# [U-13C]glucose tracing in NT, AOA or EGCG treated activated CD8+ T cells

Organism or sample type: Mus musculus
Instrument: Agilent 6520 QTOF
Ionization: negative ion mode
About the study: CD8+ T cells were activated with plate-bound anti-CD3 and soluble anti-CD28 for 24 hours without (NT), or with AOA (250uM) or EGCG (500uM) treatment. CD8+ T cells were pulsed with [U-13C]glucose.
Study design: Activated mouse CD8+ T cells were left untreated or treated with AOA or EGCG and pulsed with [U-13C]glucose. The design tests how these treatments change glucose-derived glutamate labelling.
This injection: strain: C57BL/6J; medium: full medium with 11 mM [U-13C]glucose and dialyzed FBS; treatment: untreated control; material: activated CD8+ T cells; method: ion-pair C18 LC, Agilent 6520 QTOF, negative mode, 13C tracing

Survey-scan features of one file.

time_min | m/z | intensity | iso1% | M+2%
0.24 | 301.001 | 1.2e3 | - | -
0.25 | 307.003 | 1.2e3 | - | -
0.25 | 357.000 | 1.2e3 | - | -
0.25 | 268.998 | 1.4e3 | - | -
0.27 | 361.000 | 1.6e3 | - | -
0.27 | 273.015 | 1.6e3 | - | -
0.27 | 375.000 | 1.2e3 | - | -
0.28 | 162.988 | 1.5e3 | - | -
0.28 | 341.006 | 1.5e3 | - | -
0.28 | 281.000 | 1.2e3 | - | -
0.29 | 321.005 | 1.4e3 | - | -
0.29 | 268.995 | 1.4e3 | - | -
0.29 | 419.013 | 1.2e3 | - | -
0.30 | 317.009 | 1.2e3 | - | -
0.31 | 341.002 | 1.3e3 | - | -
0.31 | 319.001 | 1.2e3 | - | -
0.31 | 162.990 | 1.4e3 | - | -
0.33 | 209.005 | 1.8e3 | - | -
0.33 | 355.009 | 1.8e3 | - | -
0.33 | 253.002 | 1.4e3 | - | -
0.33 | 319.005 | 1.3e3 | - | -
0.33 | 294.999 | 1.2e3 | - | -
0.34 | 357.004 | 1.4e3 | - | -
0.34 | 339.004 | 1.3e3 | - | -
0.34 | 301.000 | 1.2e3 | - | -
0.35 | 241.007 | 1.9e3 | - | -
0.35 | 373.005 | 1.8e3 | - | -
0.35 | 343.004 | 1.4e3 | - | -
0.35 | 383.012 | 1.3e3 | - | -
0.35 | 191.005 | 1.2e3 | - | -
0.35 | 359.002 | 1.3e3 | - | -
0.35 | 180.986 | 1.3e3 | - | -
0.36 | 273.013 | 1.5e3 | - | -
0.36 | 327.000 | 1.3e3 | - | -
0.37 | 247.000 | 1.3e3 | - | -
0.38 | 455.008 | 1.2e3 | - | -
0.40 | 343.001 | 1.4e3 | - | -
0.40 | 323.005 | 1.6e3 | - | -
0.40 | 319.005 | 1.4e3 | - | -
0.41 | 387.015 | 1.3e3 | - | -
0.42 | 405.007 | 1.2e3 | - | -
0.42 | 264.997 | 1.7e3 | - | -
0.42 | 343.006 | 1.3e3 | - | -
0.43 | 393.001 | 1.2e3 | - | -
0.44 | 244.992 | 1.8e3 | - | -
0.44 | 301.003 | 1.3e3 | - | -
0.44 | 246.997 | 1.2e3 | - | -
0.44 | 241.007 | 2.0e3 | - | -
0.44 | 276.997 | 1.7e3 | - | -
0.45 | 358.999 | 1.3e3 | - | -
0.46 | 264.994 | 1.7e3 | - | -
0.46 | 323.009 | 1.7e3 | - | -
0.46 | 274.995 | 1.2e3 | - | -
0.46 | 341.004 | 1.6e3 | - | -
0.47 | 180.989 | 1.4e3 | - | -
0.47 | 343.004 | 1.4e3 | - | -
0.47 | 276.993 | 1.6e3 | - | -
0.47 | 455.008 | 1.3e3 | - | -
0.48 | 375.003 | 1.3e3 | - | -
0.48 | 319.005 | 1.3e3 | - | -
0.48 | 349.005 | 1.2e3 | - | -
0.49 | 218.989 | 1.5e3 | - | -
0.50 | 162.992 | 1.4e3 | - | -
0.50 | 325.001 | 1.2e3 | - | -
0.51 | 307.005 | 1.3e3 | - | -
0.51 | 273.011 | 1.2e3 | - | -
0.51 | 321.008 | 1.2e3 | - | -
0.52 | 223.011 | 1.3e3 | - | -
0.52 | 231.000 | 1.2e3 | - | -
0.53 | 244.994 | 1.7e3 | - | -
0.53 | 423.006 | 1.2e3 | - | -
0.53 | 253.000 | 1.3e3 | - | -
0.54 | 264.997 | 1.5e3 | - | -
0.54 | 325.004 | 1.4e3 | - | -
0.55 | 309.001 | 1.5e3 | - | -
0.55 | 296.988 | 2.7e3 | - | -
0.56 | 301.005 | 1.3e3 | - | -
0.56 | 343.007 | 1.3e3 | - | -
0.56 | 381.004 | 1.2e3 | - | -
0.57 | 339.004 | 1.5e3 | - | -
0.57 | 401.011 | 1.2e3 | - | -
0.57 | 343.002 | 1.4e3 | - | -
0.58 | 241.005 | 1.9e3 | - | -
0.58 | 341.001 | 1.4e3 | - | -
0.58 | 391.001 | 1.3e3 | - | -
0.59 | 437.007 | 1.2e3 | - | -
0.60 | 319.005 | 1.4e3 | - | -
0.61 | 393.007 | 1.3e3 | - | -
0.61 | 361.000 | 1.6e3 | - | -
0.61 | 357.002 | 1.2e3 | - | -
0.61 | 281.000 | 1.2e3 | - | -
0.63 | 278.995 | 1.2e3 | - | -
0.64 | 325.004 | 1.4e3 | - | -
0.64 | 162.989 | 1.2e3 | - | -
0.65 | 144.922 | 1.3e3 | - | -
0.66 | 114.993 | 2.0e3 | - | -
0.66 | 355.009 | 1.5e3 | - | -
0.66 | 343.003 | 1.4e3 | - | -
0.66 | 387.008 | 1.3e3 | - | -
0.66 | 194.991 | 2.2e3 | - | -
0.66 | 180.988 | 1.3e3 | - | -
0.66 | 360.997 | 1.4e3 | - | -
0.66 | 257.819 | 1.3e3 | - | -
0.66 | 437.013 | 1.2e3 | - | -
0.66 | 359.002 | 1.2e3 | - | -
0.66 | 159.005 | 1.2e3 | - | -
0.66 | 255.823 | 1.2e3 | - | -
0.67 | 341.003 | 1.7e3 | - | -
0.67 | 273.015 | 1.6e3 | - | -
0.67 | 218.991 | 1.3e3 | - | -
0.67 | 321.006 | 1.2e3 | - | -
0.68 | 301.003 | 1.2e3 | - | -
0.69 | 209.004 | 2.1e3 | - | -
0.69 | 351.005 | 1.4e3 | - | -
0.69 | 230.997 | 1.3e3 | - | -
0.70 | 253.001 | 1.3e3 | - | -
0.70 | 269.001 | 1.2e3 | - | -
0.71 | 309.000 | 1.6e3 | - | -
0.71 | 373.003 | 1.5e3 | - | -
0.72 | 276.998 | 1.4e3 | - | -
0.72 | 247.001 | 1.4e3 | - | -
0.72 | 324.999 | 1.2e3 | - | -
0.73 | 291.006 | 1.8e3 | - | -
0.73 | 307.005 | 1.4e3 | - | -
0.73 | 339.006 | 1.2e3 | - | -
0.74 | 130.992 | 1.4e3 | - | -
0.74 | 241.007 | 2.0e3 | - | -
0.74 | 244.995 | 1.8e3 | - | -
0.74 | 296.987 | 2.8e3 | - | -
0.75 | 162.990 | 1.3e3 | - | -
0.75 | 355.006 | 1.2e3 | - | -
0.76 | 357.006 | 1.3e3 | - | -
0.76 | 244.991 | 1.6e3 | - | -
0.77 | 253.000 | 1.5e3 | - | -
0.77 | 268.998 | 1.2e3 | - | -
0.79 | 244.994 | 1.5e3 | - | -
0.79 | 246.999 | 1.4e3 | - | -
0.80 | 373.007 | 1.2e3 | - | -
0.80 | 343.005 | 1.3e3 | - | -
0.81 | 273.013 | 1.4e3 | - | -
0.82 | 255.822 | 1.3e3 | - | -
0.83 | 96.968 | 1.5e3 | - | -
0.83 | 130.993 | 1.4e3 | - | -
0.84 | 162.988 | 1.2e3 | - | -
0.84 | 257.818 | 1.3e3 | - | -
0.86 | 264.996 | 1.4e3 | - | -
0.87 | 241.009 | 1.5e3 | - | -
0.89 | 252.998 | 1.5e3 | - | -
0.89 | 373.002 | 1.3e3 | - | -
0.91 | 241.007 | 1.5e3 | - | -
0.92 | 361.001 | 1.2e3 | - | -
0.94 | 325.003 | 1.2e3 | - | -
0.95 | 355.008 | 1.2e3 | - | -
0.95 | 291.004 | 1.2e3 | - | -
0.98 | 373.007 | 1.2e3 | - | -
0.98 | 259.003 | 1.5e3 | - | -
0.99 | 226.990 | 2.1e3 | - | -
0.99 | 114.993 | 1.9e3 | - | -
1.01 | 264.995 | 1.5e3 | - | -
1.01 | 273.013 | 1.3e3 | - | -
1.02 | 343.002 | 1.5e3 | - | -
1.02 | 241.006 | 1.6e3 | - | -
1.04 | 246.997 | 1.3e3 | - | -
1.06 | 264.996 | 1.4e3 | - | -
1.06 | 375.006 | 1.3e3 | - | -
1.06 | 305.007 | 1.2e3 | - | -
1.07 | 245.000 | 1.2e3 | - | -
1.07 | 321.005 | 1.2e3 | - | -
1.08 | 343.003 | 1.5e3 | - | -
1.08 | 247.000 | 1.4e3 | - | -
1.08 | 337.010 | 1.3e3 | - | -
1.09 | 264.994 | 1.5e3 | - | -
1.09 | 218.995 | 1.3e3 | - | -
1.09 | 278.994 | 1.2e3 | - | -
1.09 | 285.003 | 1.3e3 | - | -
1.09 | 296.988 | 2.8e3 | - | -
1.09 | 268.998 | 1.4e3 | - | -
1.10 | 191.007 | 1.3e3 | - | -
1.11 | 226.994 | 1.6e3 | - | -
1.11 | 238.998 | 1.3e3 | - | -
1.11 | 117.018 | 1.2e3 | - | -
1.11 | 255.822 | 1.3e3 | - | -
1.12 | 218.992 | 1.3e3 | - | -
1.12 | 317.008 | 1.3e3 | - | -
1.13 | 351.005 | 1.2e3 | - | -
1.13 | 305.011 | 1.4e3 | - | -
1.13 | 326.030 | 1.7e3 | - | -
1.13 | 357.001 | 1.3e3 | - | -
1.14 | 253.002 | 1.4e3 | - | -
1.14 | 257.818 | 1.4e3 | - | -
1.15 | 269.002 | 1.2e3 | - | -
1.15 | 341.006 | 1.4e3 | - | -
1.15 | 317.013 | 1.3e3 | - | -
1.16 | 301.002 | 1.5e3 | - | -
1.17 | 259.002 | 1.9e3 | - | -
1.18 | 306.999 | 1.2e3 | - | -
1.19 | 319.003 | 1.4e3 | - | -
1.19 | 327.002 | 1.3e3 | - | -
1.19 | 228.996 | 1.3e3 | - | -
1.20 | 309.002 | 1.6e3 | - | -
1.20 | 191.007 | 1.2e3 | - | -
1.21 | 226.995 | 2.1e3 | - | -
1.21 | 353.002 | 1.3e3 | - | -
1.21 | 223.013 | 1.2e3 | - | -
1.21 | 357.001 | 1.6e3 | - | -
1.21 | 437.010 | 1.5e3 | - | -
1.21 | 455.004 | 1.4e3 | - | -
1.21 | 379.002 | 1.4e3 | - | -
1.21 | 377.000 | 1.2e3 | - | -
1.22 | 399.006 | 1.3e3 | - | -
1.22 | 387.011 | 1.8e3 | - | -
1.22 | 287.002 | 1.3e3 | - | -
1.23 | 355.008 | 1.8e3 | - | -
1.23 | 395.001 | 1.6e3 | - | -
1.23 | 343.001 | 1.6e3 | - | -
1.23 | 379.003 | 1.6e3 | - | -
1.23 | 415.012 | 1.4e3 | - | -
1.24 | 371.006 | 1.3e3 | - | -
1.24 | 429.013 | 1.2e3 | - | -
1.24 | 313.075 | 1.7e3 | - | -
1.24 | 344.997 | 1.5e3 | - | -
1.24 | 417.008 | 1.3e3 | - | -
1.24 | 441.007 | 1.3e3 | - | -
1.24 | 305.015 | 1.6e3 | - | -
1.24 | 455.009 | 1.5e3 | - | -
1.24 | 369.010 | 1.4e3 | - | -
1.24 | 483.015 | 1.3e3 | - | -
1.25 | 423.005 | 1.6e3 | - | -
1.25 | 383.009 | 1.5e3 | - | -
1.25 | 327.004 | 1.3e3 | - | -
1.25 | 165.040 | 2.6e3 | - | -
1.25 | 239.058 | 2.4e3 | - | -
1.25 | 377.006 | 1.4e3 | - | -
1.26 | 395.007 | 1.4e3 | - | -
1.26 | 431.013 | 1.4e3 | - | -
1.26 | 365.012 | 1.2e3 | - | -
1.26 | 251.003 | 1.2e3 | - | -
1.26 | 337.012 | 1.7e3 | - | -
1.26 | 429.009 | 1.3e3 | - | -
1.26 | 319.005 | 1.7e3 | - | -
1.26 | 305.010 | 1.6e3 | - | -
1.26 | 335.002 | 1.6e3 | - | -
1.26 | 245.001 | 1.5e3 | - | -
1.26 | 471.012 | 1.4e3 | - | -
1.26 | 443.008 | 1.3e3 | - | -
1.26 | 501.018 | 1.2e3 | - | -
1.26 | 329.003 | 1.2e3 | - | -
1.27 | 417.008 | 1.5e3 | - | -
1.27 | 234.995 | 1.4e3 | - | -
1.27 | 447.009 | 1.4e3 | - | -
1.27 | 236.995 | 1.3e3 | - | -
1.27 | 473.012 | 1.2e3 | - | -
1.27 | 296.992 | 2.8e3 | - | -
1.27 | 301.001 | 1.9e3 | - | -
1.27 | 339.004 | 1.7e3 | - | -
1.27 | 451.013 | 1.3e3 | - | -
1.27 | 513.015 | 1.2e3 | - | -
1.28 | 433.011 | 1.6e3 | - | -
1.28 | 403.004 | 1.4e3 | - | -
1.28 | 353.006 | 1.4e3 | - | -
1.28 | 349.005 | 1.4e3 | - | -
1.28 | 263.003 | 1.2e3 | - | -
1.28 | 351.003 | 1.8e3 | - | -
1.28 | 321.004 | 1.6e3 | - | -
1.28 | 280.998 | 1.6e3 | - | -
1.28 | 287.005 | 1.5e3 | - | -
1.28 | 409.003 | 1.3e3 | 23 | 105
1.28 | 267.000 | 1.3e3 | - | -
1.28 | 489.013 | 1.2e3 | - | -
1.28 | 375.004 | 1.8e3 | - | -
1.28 | 345.002 | 1.7e3 | - | -
1.28 | 325.004 | 1.5e3 | - | -
1.28 | 327.000 | 1.5e3 | - | -
1.28 | 389.001 | 1.5e3 | - | -
1.28 | 465.011 | 1.4e3 | - | -
1.28 | 463.009 | 1.4e3 | - | -
1.28 | 180.984 | 1.4e3 | - | -
1.28 | 311.002 | 1.3e3 | - | -
1.29 | 291.005 | 2.2e3 | - | -
1.29 | 405.011 | 1.8e3 | - | -
1.29 | 230.999 | 1.4e3 | - | -
1.29 | 283.004 | 1.3e3 | - | -
1.29 | 329.000 | 1.3e3 | - | -
1.29 | 241.007 | 2.7e3 | - | -
1.29 | 269.000 | 1.7e3 | - | -
1.30 | 226.994 | 2.5e3 | - | -
1.30 | 250.144 | 2.0e3 | - | -
1.30 | 264.995 | 2.0e3 | - | -
1.30 | 246.996 | 1.9e3 | - | -
1.30 | 312.999 | 1.5e3 | - | -
1.30 | 255.013 | 1.3e3 | - | -
1.30 | 487.015 | 1.3e3 | - | -
1.30 | 433.139 | 2.3e3 | 21 | -
1.30 | 341.003 | 2.2e3 | 17 | -
1.30 | 307.001 | 1.7e3 | - | -
1.30 | 223.016 | 1.7e3 | - | -
1.30 | 317.002 | 1.5e3 | - | -
1.30 | 194.995 | 1.4e3 | - | -
1.31 | 397.006 | 1.4e3 | - | -
1.31 | 191.007 | 1.3e3 | - | -
1.31 | 287.001 | 1.3e3 | - | -
1.31 | 236.998 | 1.2e3 | - | -
1.31 | 218.992 | 2.1e3 | - | -
1.31 | 276.998 | 1.7e3 | - | -
1.31 | 260.997 | 1.6e3 | - | -
1.31 | 315.008 | 1.6e3 | - | -
1.31 | 445.009 | 1.3e3 | - | -
1.31 | 349.002 | 1.3e3 | - | -
1.32 | 308.999 | 2.2e3 | - | -
1.32 | 391.002 | 1.8e3 | - | -
1.32 | 333.009 | 1.4e3 | - | -
1.32 | 245.000 | 1.4e3 | - | -
1.33 | 425.004 | 1.2e3 | - | -
1.33 | 327.000 | 1.5e3 | - | -
1.33 | 417.013 | 1.4e3 | - | -
1.33 | 262.999 | 1.3e3 | - | -
1.33 | 296.989 | 3.1e3 | - | -
1.33 | 197.807 | 2.4e3 | - | -
1.33 | 268.996 | 2.0e3 | - | -
1.33 | 195.810 | 1.9e3 | - | -
1.33 | 262.996 | 1.4e3 | - | -
1.33 | 199.804 | 1.2e3 | - | -
1.34 | 209.004 | 2.2e3 | - | -
1.34 | 218.994 | 1.7e3 | - | -
1.34 | 306.999 | 1.7e3 | - | -
1.34 | 319.003 | 1.6e3 | - | -
1.34 | 321.003 | 1.5e3 | - | -
1.35 | 180.979 | 2.4e3 | - | -
1.35 | 429.007 | 1.3e3 | - | -
1.36 | 355.009 | 2.2e3 | - | -
1.36 | 341.006 | 2.2e3 | - | -
1.36 | 234.004 | 1.2e3 | - | -
1.36 | 106.003 | 1.6e3 | - | -
1.37 | 328.997 | 1.5e3 | - | -
1.37 | 105.960 | 3.5e3 | - | -
1.37 | 162.838 | 1.9e3 | - | -
1.37 | 225.001 | 1.4e3 | - | -
1.37 | 160.841 | 2.0e3 | - | -
1.37 | 239.127 | 1.4e3 | - | -
1.37 | 363.000 | 1.3e3 | - | -
1.38 | 213.012 | 3.4e3 | 13 | -
1.38 | 218.990 | 1.8e3 | - | -
1.38 | 353.007 | 1.4e3 | - | -
1.38 | 373.006 | 2.4e3 | - | -
1.38 | 180.984 | 1.6e3 | - | -
1.38 | 349.001 | 1.4e3 | - | -
1.38 | 433.006 | 1.3e3 | - | -
1.39 | 487.009 | 1.6e3 | - | -
1.39 | 294.999 | 1.7e3 | - | -
1.39 | 283.006 | 1.4e3 | - | -
1.39 | 326.030 | 1.3e3 | - | -
1.39 | 291.006 | 2.4e3 | - | -
1.39 | 197.808 | 2.1e3 | - | -
1.39 | 447.012 | 1.5e3 | - | -
1.39 | 195.810 | 1.5e3 | - | -
1.39 | 249.975 | 1.3e3 | - | -
1.40 | 268.996 | 2.2e3 | - | -
1.40 | 273.013 | 2.2e3 | - | -
1.40 | 357.004 | 2.1e3 | - | -
1.40 | 327.000 | 2.0e3 | - | -
1.40 | 299.003 | 1.8e3 | - | -
1.40 | 305.013 | 1.7e3 | - | -
1.40 | 252.999 | 1.6e3 | - | -
1.40 | 365.007 | 1.4e3 | - | -
1.40 | 315.004 | 1.4e3 | - | -
1.40 | 347.007 | 1.3e3 | - | -
1.40 | 274.997 | 1.3e3 | - | -
1.40 | 259.001 | 3.0e3 | - | -
1.40 | 341.002 | 2.6e3 | - | -
1.40 | 339.003 | 2.6e3 | - | -
1.40 | 373.008 | 2.3e3 | 17 | 89
1.40 | 276.996 | 2.1e3 | - | -
1.40 | 301.003 | 2.0e3 | - | -
1.40 | 387.009 | 1.9e3 | - | -
1.40 | 251.000 | 1.9e3 | - | -
1.40 | 278.992 | 1.9e3 | - | -
1.40 | 264.998 | 1.8e3 | - | -
1.40 | 307.003 | 1.8e3 | - | -
1.40 | 177.003 | 1.8e3 | - | -
1.40 | 256.996 | 1.7e3 | - | -
1.40 | 439.008 | 1.7e3 | - | -
1.40 | 303.004 | 1.7e3 | - | -
1.40 | 419.013 | 1.7e3 | - | -
1.40 | 325.002 | 1.7e3 | - | -
1.40 | 287.004 | 1.7e3 | - | -
1.40 | 415.006 | 1.6e3 | - | -
1.40 | 403.009 | 1.6e3 | - | -
1.40 | 313.004 | 1.5e3 | - | -
1.40 | 335.001 | 1.5e3 | - | -
1.40 | 417.006 | 1.5e3 | - | -
1.40 | 481.009 | 1.5e3 | - | -
1.40 | 280.997 | 1.5e3 | - | -
1.40 | 262.998 | 1.4e3 | - | -
1.40 | 224.997 | 1.3e3 | - | -
1.40 | 471.011 | 1.3e3 | - | -
1.40 | 495.016 | 1.3e3 | - | -
1.40 | 267.002 | 1.2e3 | - | -
1.40 | 271.003 | 1.2e3 | - | -
1.41 | 296.992 | 2.8e3 | - | -
1.41 | 343.004 | 2.3e3 | - | -
